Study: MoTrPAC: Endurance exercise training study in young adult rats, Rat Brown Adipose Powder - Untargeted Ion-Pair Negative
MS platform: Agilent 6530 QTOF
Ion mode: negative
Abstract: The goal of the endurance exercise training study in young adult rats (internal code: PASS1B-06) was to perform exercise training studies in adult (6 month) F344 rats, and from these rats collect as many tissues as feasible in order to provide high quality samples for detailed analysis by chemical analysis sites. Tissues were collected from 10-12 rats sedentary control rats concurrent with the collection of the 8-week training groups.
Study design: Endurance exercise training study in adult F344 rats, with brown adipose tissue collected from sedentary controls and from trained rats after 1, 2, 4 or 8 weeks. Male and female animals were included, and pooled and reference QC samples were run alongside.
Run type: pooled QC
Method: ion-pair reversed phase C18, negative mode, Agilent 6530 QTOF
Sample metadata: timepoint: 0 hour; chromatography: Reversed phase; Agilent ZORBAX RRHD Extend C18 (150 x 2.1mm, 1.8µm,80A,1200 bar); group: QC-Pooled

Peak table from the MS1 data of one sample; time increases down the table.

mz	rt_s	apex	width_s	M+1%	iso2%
951.020	594	5.2e3	5	35	-
678.985	594	5.0e3	5	21	-
345.009	594	4.2e3	7	-	-
1105.125	594	3.8e3	5	41	-
994.984	594	3.8e3	4	29	-
1128.000	594	3.6e3	5	35	-
1169.098	594	3.5e3	5	42	-
360.971	594	3.4e3	5	-	-
809.984	594	2.8e3	7	-	-
1106.015	594	2.7e3	4	-	-
567.954	594	2.4e3	5	-	-
772.039	595	8.1e3	5	-	-
538.001	595	4.7e3	5	30	-
869.059	595	4.5e3	6	-	-
535.055	595	3.8e3	6	24	-
394.004	595	3.6e3	6	-	-
717.025	595	3.1e3	5	-	-
612.015	595	3.0e3	7	-	-
905.963	596	5.4e3	6	32	-
891.004	596	4.8e3	6	40	-
777.083	596	4.8e3	6	30	-
526.965	596	4.1e3	7	-	-
796.030	596	3.8e3	6	25	-
1021.091	596	3.4e3	6	50	-
890.056	596	3.2e3	6	-	-
440.041	596	3.2e3	6	-	-
908.973	596	2.3e3	4	-	-
594.063	596	2.3e3	6	-	-
886.099	597	8.3e3	6	40	16
530.008	597	4.4e3	7	-	-
689.012	597	3.5e3	5	-	-
525.951	597	3.4e3	7	-	-
522.064	597	3.3e3	7	-	-
918.997	597	2.6e3	7	-	-
468.035	597	2.5e3	6	-	-
980.932	597	2.4e3	7	51	-
369.001	597	2.4e3	5	-	-
261.980	597	2.3e3	5	-	-
532.982	598	8.4e3	8	-	-
901.817	598	5.5e3	7	27	-
859.079	598	2.7e3	6	-	-
791.099	598	2.1e3	5	-	-
813.076	599	9.9e3	6	-	-
814.078	599	9.4e3	6	33	15
353.006	599	7.5e3	7	15	-
665.069	599	6.4e3	7	30	13
802.017	599	4.0e3	5	37	-
553.902	599	3.1e3	6	-	-
983.174	599	2.9e3	7	35	-
1092.095	599	2.2e3	10	35	-
640.032	600	9.4e3	6	29	-
673.970	600	2.8e3	6	-	-
670.962	600	2.2e3	6	-	-
405.029	601	8.6e3	5	16	-
405.073	601	4.7e3	6	16	-
275.998	601	4.3e3	7	-	-
662.016	601	4.0e3	6	23	-
470.103	601	3.2e3	11	-	-
197.041	601	2.6e3	6	-	-
459.121	602	4.8e3	6	20	-
435.958	602	3.4e3	6	-	-
298.069	602	2.3e3	5	-	-
805.145	602	2.1e3	6	-	-
213.002	603	2.8e3	5	-	-
603.965	603	2.6e3	9	-	-
806.149	603	2.5e3	6	-	-
78.960	603	2.4e3	5	-	-
1089.186	604	5.4e3	6	37	20
1111.168	604	3.0e3	6	56	-
840.101	605	2.8e3	6	39	-
706.121	605	2.6e3	7	33	-
916.212	606	4.2e3	5	31	23
493.107	606	4.2e3	5	23	20
807.149	606	2.3e3	6	41	-
782.063	608	1.1e4	6	33	26
804.042	608	3.3e3	6	-	-
611.145	609	5.4e3	30	-	-
942.246	611	1.0e4	6	42	20
644.147	611	5.7e3	6	28	16
124.984	611	4.8e3	25	-	-
326.194	611	3.4e3	22	-	-
360.971	611	2.6e3	7	-	-
749.109	611	2.3e3	11	-	-
338.989	612	9.5e3	6	-	-
455.098	612	7.0e3	8	28	-
790.073	612	4.1e3	7	32	-
799.021	612	3.7e3	8	31	-
804.114	614	4.7e3	10	-	-
890.185	614	2.7e3	6	49	-
467.182	614	2.5e3	7	-	-
495.012	614	2.2e3	7	-	-
473.030	615	7.3e3	6	24	-
772.158	615	4.7e3	7	33	-
612.148	615	2.3e3	25	-	-
875.036	616	3.4e3	5	30	-
617.959	616	3.2e3	7	26	-
437.047	616	3.0e3	5	-	-
448.004	617	7.9e3	8	22	-
422.087	617	6.6e3	5	26	-
853.056	617	5.4e3	7	31	-
1009.147	617	3.0e3	5	57	-
1051.945	617	3.0e3	6	-	-
996.011	617	2.5e3	4	-	-
604.100	618	7.6e3	5	-	-
825.094	618	3.9e3	9	35	-
748.140	618	2.7e3	6	-	-
1031.127	618	2.3e3	6	62	-
141.017	618	2.2e3	19	-	-
778.081	620	7.4e3	5	28	19
729.170	620	5.2e3	7	47	-
525.098	620	3.1e3	6	-	-
521.001	620	2.8e3	7	-	-
443.251	620	2.2e3	7	-	-
564.040	621	5.9e3	6	27	17
721.096	622	7.2e3	5	-	-
722.098	622	6.0e3	5	75	-
669.150	622	3.6e3	7	36	-
698.100	622	2.1e3	6	47	-
711.104	623	4.6e3	12	-	-
724.108	623	3.8e3	6	61	-
712.111	623	3.8e3	7	52	35
947.153	623	2.8e3	7	40	-
345.135	624	7.4e3	5	23	-
661.122	624	4.0e3	6	49	30
776.155	624	3.4e3	5	30	-
875.145	624	2.8e3	7	63	45
285.073	625	1.1e4	5	-	-
325.066	625	7.3e3	5	-	-
801.108	625	3.5e3	8	36	-
388.060	625	3.5e3	5	-	-
410.044	625	2.9e3	4	-	-
403.008	625	2.6e3	5	-	-
653.155	626	1.1e4	6	33	21
521.984	626	8.2e3	40	-	-
788.097	626	7.6e3	5	31	-
885.118	626	4.3e3	6	-	-
792.111	626	3.7e3	5	47	-
790.171	626	3.5e3	7	36	-
675.136	626	2.3e3	5	48	-
601.078	628	3.3e3	5	37	-
540.055	628	2.8e3	13	37	-
974.141	628	2.4e3	5	60	-
709.095	630	8.8e3	7	67	-
928.138	630	5.7e3	9	44	21
1009.109	630	4.0e3	7	42	-
325.035	630	2.6e3	4	-	-
918.100	630	2.2e3	9	52	-
950.124	631	2.4e3	6	-	-
462.067	632	1.0e4	6	17	-
1111.117	632	4.1e3	6	59	42
922.133	632	3.6e3	7	40	24
484.050	632	3.2e3	5	-	-
212.003	632	2.3e3	4	-	-
658.082	632	2.1e3	6	-	-
528.055	633	6.8e3	6	25	-
713.258	633	6.3e3	5	50	-
515.089	633	5.1e3	7	22	-
853.092	633	3.5e3	7	-	-
512.114	633	2.7e3	5	-	-
845.121	633	2.5e3	7	-	-
798.237	633	2.3e3	4	-	-
874.110	633	2.3e3	6	74	84
800.085	633	2.3e3	10	-	-
861.119	633	2.3e3	9	50	70
600.070	633	2.2e3	7	-	-
804.039	634	1.0e4	6	31	-
427.137	634	9.8e3	5	28	-
803.111	634	7.8e3	7	-	-
826.022	634	4.9e3	5	-	-
1031.167	634	4.1e3	12	52	-
825.094	634	3.2e3	8	-	-
732.077	634	2.9e3	11	41	-
509.139	634	2.6e3	5	-	-
883.102	634	2.2e3	5	53	-
903.117	635	3.9e3	8	46	-
854.126	635	3.6e3	6	-	-
634.930	635	2.6e3	12	-	-
543.021	635	2.4e3	6	-	-
815.111	635	2.2e3	8	-	-
610.113	636	7.6e3	6	-	-
611.137	636	3.2e3	7	-	-
751.100	636	2.5e3	7	-	-
798.064	636	2.3e3	8	-	-
738.117	636	2.1e3	8	-	-
410.146	637	8.1e3	4	22	-
347.150	637	6.0e3	5	-	-
556.059	637	3.5e3	5	-	-
357.007	637	3.0e3	4	-	-
481.978	637	2.8e3	24	-	-
841.094	638	3.8e3	7	-	-
653.113	639	9.3e3	8	31	-
864.092	639	5.6e3	8	43	-
822.105	639	5.3e3	6	-	-
622.991	639	4.8e3	5	-	-
712.068	639	4.6e3	7	29	-
782.131	639	3.7e3	6	36	-
707.969	639	3.5e3	4	-	-
685.988	639	3.1e3	6	-	-
657.097	639	2.7e3	7	-	-
1108.006	639	2.4e3	5	-	-
681.065	639	2.3e3	5	28	-
729.058	639	2.3e3	5	-	-
836.123	640	6.9e3	7	47	27
707.076	640	6.4e3	6	40	-
826.077	640	5.8e3	7	-	-
823.082	640	4.0e3	7	63	-
858.103	640	3.9e3	6	41	27
786.062	640	2.9e3	4	57	-
686.142	640	2.8e3	6	-	-
810.059	640	2.7e3	6	46	-
933.984	641	9.6e3	6	34	15
909.099	641	8.7e3	6	-	-
709.061	641	8.4e3	6	26	-
651.052	641	3.6e3	7	-	-
891.109	643	1.1e4	7	35	14
976.087	643	3.7e3	7	-	-
828.113	643	2.8e3	6	-	-
501.007	643	2.1e3	9	-	-
1035.174	643	2.1e3	7	53	-
1013.191	644	1.1e4	7	44	25
982.070	644	5.4e3	8	-	-
495.101	644	5.3e3	7	51	-
591.032	644	5.1e3	7	26	14
885.093	644	3.0e3	7	48	-
497.065	644	2.2e3	6	-	-
620.020	645	6.7e3	7	-	-
776.075	646	4.1e3	6	-	-
788.168	646	2.5e3	6	-	-
621.036	646	2.3e3	10	-	-
566.032	646	2.3e3	6	-	-
633.099	646	2.2e3	4	-	-
660.013	647	7.8e3	6	21	-
665.042	648	7.5e3	6	25	-
514.038	648	3.8e3	6	-	-
453.083	648	2.1e3	5	-	-
504.944	649	3.9e3	8	-	-
750.082	649	3.8e3	5	35	32
418.114	649	2.5e3	5	-	-
213.964	650	4.1e3	5	-	-
417.119	650	2.8e3	6	-	-
917.063	650	2.2e3	6	58	-
484.027	651	5.0e3	6	-	-
146.966	651	4.1e3	8	-	-
533.027	651	3.5e3	5	-	-
352.968	652	6.4e3	10	-	-
755.075	652	3.6e3	6	-	-
881.945	653	3.4e3	5	-	-
634.930	653	3.2e3	8	-	-
719.906	653	2.3e3	7	-	-
758.064	653	2.1e3	11	-	-
549.952	654	3.1e3	16	-	-
1100.913	654	2.4e3	6	-	-
859.963	655	5.5e3	10	23	-
628.913	655	3.7e3	13	24	-
989.957	655	3.2e3	15	39	-
1094.894	655	2.7e3	12	31	-
1072.913	656	6.1e3	11	32	18
625.939	656	3.0e3	10	-	-
624.904	656	2.9e3	17	-	-
587.979	656	2.2e3	12	-	-
528.973	657	8.2e3	13	-	-
1049.984	657	4.8e3	10	-	-
520.007	657	4.6e3	7	-	-
1042.949	657	3.1e3	5	27	-
771.947	658	9.7e3	5	-	-
1068.903	658	6.9e3	9	30	42
559.905	658	2.9e3	9	-	-
524.962	658	2.8e3	4	-	-
542.989	658	2.3e3	16	-	-
789.452	658	2.3e3	7	-	-
1159.039	658	2.3e3	6	-	-
1027.001	658	2.1e3	8	-	-
652.046	659	1.1e4	6	22	7
561.908	659	4.2e3	10	17	56
793.929	659	3.2e3	7	-	-
264.952	659	2.8e3	6	-	-
241.085	659	2.2e3	5	-	-
590.928	660	6.5e3	9	-	-
835.040	660	5.1e3	7	37	-
529.976	660	2.4e3	15	-	-
576.910	660	2.3e3	10	-	-
558.899	661	1.1e4	10	-	-
739.202	661	4.4e3	13	-	-
1087.878	662	4.4e3	10	46	20
618.923	662	2.2e3	12	45	-
621.899	663	9.3e3	7	24	-
1078.928	663	5.8e3	9	29	37
790.135	663	2.6e3	7	46	-
1100.912	663	2.3e3	7	45	35
643.878	664	2.5e3	10	-	-
634.930	665	4.6e3	10	-	-
719.908	665	3.0e3	13	23	-
812.116	666	2.1e3	5	-	-
1147.135	667	3.4e3	6	34	-
1000.109	667	3.0e3	8	43	-
804.886	667	2.2e3	10	-	-
784.073	668	4.2e3	8	33	25
772.177	668	3.3e3	6	46	-
683.129	669	9.3e3	6	31	22
146.966	669	7.9e3	11	-	-
1099.125	669	4.2e3	7	46	-
705.113	669	2.1e3	5	-	-
998.097	670	2.5e3	7	53	-
1126.106	670	2.1e3	6	-	-
994.098	671	5.3e3	7	53	39
187.007	672	6.8e3	4	-	-
194.989	672	5.8e3	7	-	-
915.126	672	2.9e3	8	38	22
459.193	672	2.4e3	7	-	-
1002.103	672	2.1e3	12	-	-
800.144	673	7.2e3	7	37	-
115.921	673	6.5e3	10	-	-
100.934	673	5.9e3	11	-	-
241.011	673	3.8e3	8	-	-
161.914	673	3.7e3	56	-	-
1146.070	675	6.2e3	13	43	-
967.083	675	3.9e3	12	-	-
126.989	675	3.6e3	12	-	-
62.988	675	3.2e3	10	-	-
125.985	675	2.2e3	10	-	-
561.542	676	6.1e3	8	37	-
63.993	676	5.7e3	8	-	-
395.149	676	3.5e3	38	-	-
116.929	676	2.5e3	11	-	-
616.111	676	2.2e3	9	84	-
1097.633	677	8.8e3	6	82	-
226.995	677	3.8e3	10	-	-
207.012	678	2.4e3	5	-	-
99.926	678	2.3e3	11	-	-
546.076	679	8.7e3	7	50	-
1109.125	679	5.5e3	8	53	32
1108.624	679	2.5e3	8	75	-
618.205	680	2.6e3	5	-	-
1014.153	681	7.5e3	6	45	21
1104.149	681	5.9e3	10	90	-
1131.108	681	3.1e3	9	63	37
784.149	681	3.1e3	6	39	-
1036.135	682	2.7e3	7	63	-
1115.643	682	2.7e3	7	77	-
788.089	683	1.0e4	5	30	10
1159.101	683	9.1e3	6	43	24
229.941	683	8.4e3	5	-	-
836.073	683	7.1e3	6	34	12
858.056	683	3.5e3	5	35	-
873.067	683	2.8e3	5	35	-
810.071	684	2.3e3	5	39	-
1103.146	685	6.9e3	6	-	-
1147.105	686	2.7e3	4	63	37
634.929	686	2.3e3	14	-	-
798.095	686	2.1e3	8	-	-
415.213	687	2.1e3	6	-	-
402.298	688	6.1e3	9	29	-
399.322	688	5.6e3	8	41	-
890.029	688	4.8e3	5	31	-
1047.275	688	4.8e3	7	63	24
422.529	688	3.3e3	5	-	-
339.302	688	3.0e3	7	26	-
912.011	688	2.6e3	5	32	-
719.907	688	2.2e3	12	-	-
560.275	688	2.1e3	6	36	-
226.996	689	3.0e3	14	-	-
808.119	690	4.4e3	6	26	-
830.078	691	2.4e3	7	-	-
366.265	692	1.0e4	7	27	-
1026.154	692	9.7e3	7	45	21
1048.137	692	3.2e3	7	40	27
369.240	692	2.2e3	7	-	-
818.012	694	7.1e3	8	63	-
866.159	695	3.9e3	6	47	22
637.289	695	3.7e3	7	35	-
927.122	695	3.0e3	6	87	48
1064.130	696	2.3e3	7	44	37
784.149	697	9.5e3	6	33	9
1042.149	697	5.1e3	8	42	29
869.126	697	2.2e3	6	29	-
856.084	698	6.7e3	6	35	16
560.591	699	3.7e3	7	46	-
343.260	699	2.4e3	5	-	-
878.066	699	2.3e3	6	37	-
1144.168	700	6.9e3	7	50	22
1166.150	700	3.3e3	7	29	35
477.184	701	5.8e3	6	-	-
168.990	701	5.8e3	5	-	-
357.312	703	3.0e3	10	33	-
1104.177	704	2.3e3	6	42	-
288.979	705	6.4e3	5	-	-
725.117	708	8.1e3	8	59	-
485.335	709	2.4e3	8	38	-
339.302	710	1.0e4	9	26	-
259.001	710	2.8e3	6	-	-
571.854	712	6.6e3	30	-	-
486.876	715	7.4e3	30	-	-
244.987	716	4.5e3	10	-	-
401.899	717	6.1e3	30	-	-
244.985	717	5.0e3	9	-	-
180.990	717	2.5e3	11	-	-
826.786	718	5.1e3	27	-	-
343.261	718	3.6e3	9	29	-
276.992	718	2.4e3	9	-	-
357.312	720	3.7e3	8	27	-
